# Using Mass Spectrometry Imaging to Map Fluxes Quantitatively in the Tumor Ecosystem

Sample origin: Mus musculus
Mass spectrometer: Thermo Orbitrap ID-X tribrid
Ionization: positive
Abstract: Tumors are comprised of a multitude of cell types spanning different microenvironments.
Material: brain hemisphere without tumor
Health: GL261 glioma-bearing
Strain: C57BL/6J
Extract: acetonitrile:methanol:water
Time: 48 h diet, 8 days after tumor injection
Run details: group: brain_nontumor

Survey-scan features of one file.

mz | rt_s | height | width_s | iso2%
90.021 | 280 | 5.3e3 | 15 | -
206.094 | 280 | 5.1e3 | 11 | -
135.066 | 280 | 5.0e3 | 13 | -
230.113 | 280 | 5.0e3 | 19 | -
134.081 | 280 | 4.6e3 | 29 | -
170.058 | 280 | 4.5e3 | 11 | -
215.102 | 280 | 4.0e3 | 13 | -
112.055 | 280 | 3.8e3 | 13 | -
477.162 | 280 | 3.8e3 | 11 | -
115.070 | 280 | 3.7e3 | 38 | -
236.149 | 280 | 3.6e3 | 27 | -
78.009 | 280 | 2.9e3 | 31 | -
170.060 | 282 | 3.3e4 | 13 | -
118.064 | 282 | 2.1e4 | 13 | -
153.041 | 282 | 1.4e4 | 10 | -
106.053 | 282 | 1.1e4 | 15 | -
290.160 | 282 | 8.5e3 | 23 | -
143.073 | 282 | 7.6e3 | 11 | -
205.091 | 282 | 7.6e3 | 10 | -
123.080 | 282 | 6.8e3 | 17 | -
426.187 | 282 | 6.3e3 | 10 | -
451.927 | 282 | 4.5e3 | 40 | -
234.108 | 282 | 3.3e3 | 19 | -
124.076 | 282 | 3.0e3 | 19 | -
198.149 | 282 | 2.6e3 | 23 | -
123.055 | 284 | 6.3e4 | 67 | -
136.060 | 284 | 2.6e4 | 19 | -
205.118 | 284 | 1.0e4 | 13 | -
139.050 | 284 | 7.8e3 | 19 | -
283.074 | 284 | 5.0e3 | 11 | -
105.954 | 284 | 4.8e3 | 21 | -
127.050 | 284 | 4.4e3 | 29 | -
110.071 | 284 | 4.3e3 | 27 | -
249.061 | 284 | 3.9e3 | 15 | -
752.558 | 284 | 3.0e3 | 23 | -
285.083 | 284 | 2.7e3 | 10 | -
276.144 | 286 | 4.8e4 | 12 | -
378.133 | 286 | 2.0e4 | 10 | -
114.091 | 286 | 1.6e4 | 25 | -
365.128 | 286 | 8.5e3 | 12 | -
126.055 | 286 | 7.2e3 | 13 | -
226.180 | 286 | 5.9e3 | 21 | -
198.123 | 286 | 5.1e3 | 27 | -
193.143 | 286 | 5.0e3 | 21 | -
142.086 | 286 | 4.8e3 | 45 | -
127.087 | 286 | 3.9e3 | 13 | -
332.186 | 286 | 3.8e3 | 46 | -
97.065 | 286 | 3.8e3 | 44 | -
193.133 | 286 | 3.7e3 | 27 | -
203.183 | 286 | 3.3e3 | 34 | -
152.057 | 288 | 5.1e4 | 13 | -
457.112 | 288 | 3.8e4 | 10 | -
148.097 | 288 | 2.8e4 | 10 | -
244.079 | 288 | 2.3e4 | 27 | -
123.964 | 288 | 1.9e4 | 8 | -
166.070 | 288 | 1.4e4 | 8 | -
93.045 | 288 | 1.2e4 | 17 | -
186.076 | 288 | 1.1e4 | 15 | -
86.060 | 288 | 1.1e4 | 10 | -
176.971 | 288 | 1.1e4 | 13 | -
262.129 | 288 | 1.1e4 | 19 | -
132.056 | 288 | 1.0e4 | 15 | -
469.938 | 288 | 1.0e4 | 10 | -
123.080 | 288 | 8.9e3 | 10 | -
89.060 | 288 | 8.8e3 | 17 | -
83.060 | 288 | 7.6e3 | 27 | -
87.044 | 288 | 7.0e3 | 31 | -
423.183 | 288 | 7.0e3 | 19 | -
651.567 | 288 | 6.9e3 | 33 | -
178.107 | 288 | 6.4e3 | 12 | -
213.073 | 288 | 6.2e3 | 17 | -
130.050 | 288 | 6.0e3 | 13 | -
88.076 | 288 | 5.9e3 | 42 | -
474.893 | 288 | 5.5e3 | 12 | -
218.102 | 288 | 5.5e3 | 8 | -
84.044 | 288 | 5.2e3 | 23 | -
222.149 | 288 | 5.1e3 | 59 | -
138.066 | 288 | 4.6e3 | 42 | -
161.092 | 288 | 4.5e3 | 21 | -
126.066 | 288 | 4.4e3 | 44 | -
110.060 | 288 | 4.3e3 | 15 | -
322.186 | 288 | 4.3e3 | 15 | -
391.961 | 288 | 4.2e3 | 40 | -
115.087 | 288 | 3.8e3 | 36 | -
162.009 | 288 | 3.3e3 | 44 | -
191.058 | 288 | 3.2e3 | 8 | -
188.054 | 288 | 2.8e3 | 12 | -
156.102 | 288 | 2.5e3 | 15 | -
127.073 | 290 | 5.9e4 | 67 | -
88.112 | 290 | 1.9e4 | 46 | -
106.053 | 290 | 1.2e4 | 13 | -
172.116 | 290 | 1.1e4 | 85 | -
366.133 | 290 | 9.2e3 | 12 | -
111.055 | 290 | 6.9e3 | 23 | -
131.118 | 290 | 5.9e3 | 23 | -
116.037 | 290 | 5.5e3 | 31 | -
151.096 | 290 | 5.0e3 | 12 | -
176.092 | 290 | 4.4e3 | 35 | -
388.129 | 290 | 4.3e3 | 8 | -
74.060 | 290 | 2.8e3 | 23 | -
149.060 | 290 | 2.8e3 | 10 | -
732.609 | 290 | 2.8e3 | 13 | -
104.107 | 290 | 2.7e3 | 17 | -
261.121 | 290 | 2.5e3 | 10 | -
257.074 | 292 | 1.5e4 | 12 | -
163.071 | 292 | 1.1e4 | 8 | -
243.109 | 292 | 8.9e3 | 13 | -
100.112 | 292 | 4.5e3 | 19 | -
466.270 | 292 | 4.0e3 | 25 | -
552.871 | 292 | 3.9e3 | 13 | -
130.966 | 292 | 3.3e3 | 15 | -
276.066 | 292 | 3.1e3 | 13 | -
149.023 | 292 | 2.8e3 | 52 | -
159.113 | 292 | 2.7e3 | 13 | -
198.112 | 292 | 2.6e3 | 29 | -
124.039 | 292 | 2.4e3 | 25 | -
157.097 | 292 | 2.4e3 | 10 | -
203.139 | 294 | 6.4e4 | 15 | -
84.081 | 294 | 2.7e4 | 10 | -
130.085 | 294 | 2.5e4 | 12 | -
114.091 | 294 | 1.7e4 | 56 | -
217.155 | 294 | 1.0e4 | 13 | -
95.060 | 294 | 9.6e3 | 10 | -
107.060 | 294 | 5.7e3 | 25 | -
103.050 | 294 | 5.7e3 | 10 | -
167.069 | 294 | 4.2e3 | 8 | -
474.002 | 294 | 3.7e3 | 8 | -
793.555 | 294 | 3.2e3 | 19 | -
200.128 | 294 | 2.8e3 | 12 | -
183.101 | 294 | 2.7e3 | 15 | -
194.085 | 295 | 3.7e4 | 61 | -
367.144 | 295 | 2.4e4 | 12 | -
100.076 | 295 | 1.0e4 | 33 | -
89.060 | 295 | 7.5e3 | 25 | -
356.218 | 295 | 6.6e3 | 10 | -
203.103 | 295 | 6.6e3 | 8 | -
551.980 | 295 | 6.2e3 | 8 | -
246.079 | 295 | 5.9e3 | 10 | -
196.064 | 295 | 5.6e3 | 10 | -
279.101 | 295 | 4.9e3 | 13 | -
192.123 | 295 | 4.8e3 | 23 | -
82.048 | 295 | 4.8e3 | 19 | -
357.008 | 295 | 4.2e3 | 10 | -
379.171 | 295 | 3.9e3 | 8 | -
119.084 | 295 | 3.7e3 | 8 | -
84.080 | 295 | 3.6e3 | 46 | -
394.207 | 295 | 3.1e3 | 8 | -
97.040 | 295 | 2.3e3 | 31 | -
160.097 | 297 | 6.5e4 | 13 | -
130.159 | 297 | 1.9e4 | 15 | -
163.053 | 297 | 1.6e4 | 10 | -
386.113 | 297 | 1.1e4 | 10 | -
132.056 | 297 | 9.2e3 | 11 | -
123.080 | 297 | 8.4e3 | 11 | -
158.154 | 297 | 8.3e3 | 17 | -
204.098 | 297 | 6.5e3 | 10 | -
105.954 | 297 | 5.0e3 | 8 | -
71.068 | 297 | 4.2e3 | 11 | -
163.075 | 297 | 3.3e3 | 50 | -
329.174 | 297 | 3.2e3 | 10 | -
155.081 | 297 | 3.0e3 | 10 | -
240.109 | 299 | 3.6e4 | 11 | -
160.095 | 299 | 1.1e4 | 8 | -
215.139 | 299 | 6.9e3 | 27 | -
117.067 | 299 | 6.8e3 | 13 | -
111.055 | 299 | 4.9e3 | 13 | -
394.332 | 299 | 3.9e3 | 21 | -
284.135 | 299 | 3.6e3 | 13 | -
230.113 | 299 | 2.4e3 | 11 | -
786.164 | 301 | 5.1e4 | 15 | -
808.146 | 301 | 6.0e3 | 13 | -
176.128 | 301 | 3.4e3 | 17 | -
111.080 | 301 | 3.0e3 | 31 | -
233.059 | 301 | 2.9e3 | 8 | -
173.477 | 303 | 2.5e4 | 13 | -
327.158 | 303 | 1.4e4 | 13 | -
90.091 | 303 | 1.1e4 | 23 | -
194.048 | 303 | 9.5e3 | 11 | -
123.988 | 303 | 4.7e3 | 8 | -
456.883 | 303 | 4.0e3 | 29 | -
270.119 | 303 | 3.8e3 | 17 | -
116.062 | 303 | 3.4e3 | 10 | -
93.034 | 303 | 3.3e3 | 29 | -
112.087 | 303 | 3.3e3 | 13 | -
186.087 | 303 | 2.5e3 | 13 | -
150.077 | 303 | 2.4e3 | 17 | -
198.089 | 305 | 3.3e4 | 19 | -
117.068 | 305 | 1.7e4 | 10 | -
219.019 | 305 | 1.7e4 | 13 | -
231.134 | 305 | 1.3e4 | 10 | -
116.076 | 305 | 8.5e3 | 10 | -
93.045 | 305 | 8.2e3 | 13 | -
221.017 | 305 | 7.4e3 | 11 | -
116.078 | 305 | 6.1e3 | 8 | -
125.107 | 305 | 5.9e3 | 38 | -
275.160 | 305 | 5.8e3 | 13 | -
107.060 | 305 | 5.5e3 | 10 | -
75.010 | 305 | 5.5e3 | 17 | -
118.123 | 305 | 4.8e3 | 17 | -
116.059 | 305 | 4.1e3 | 11 | -
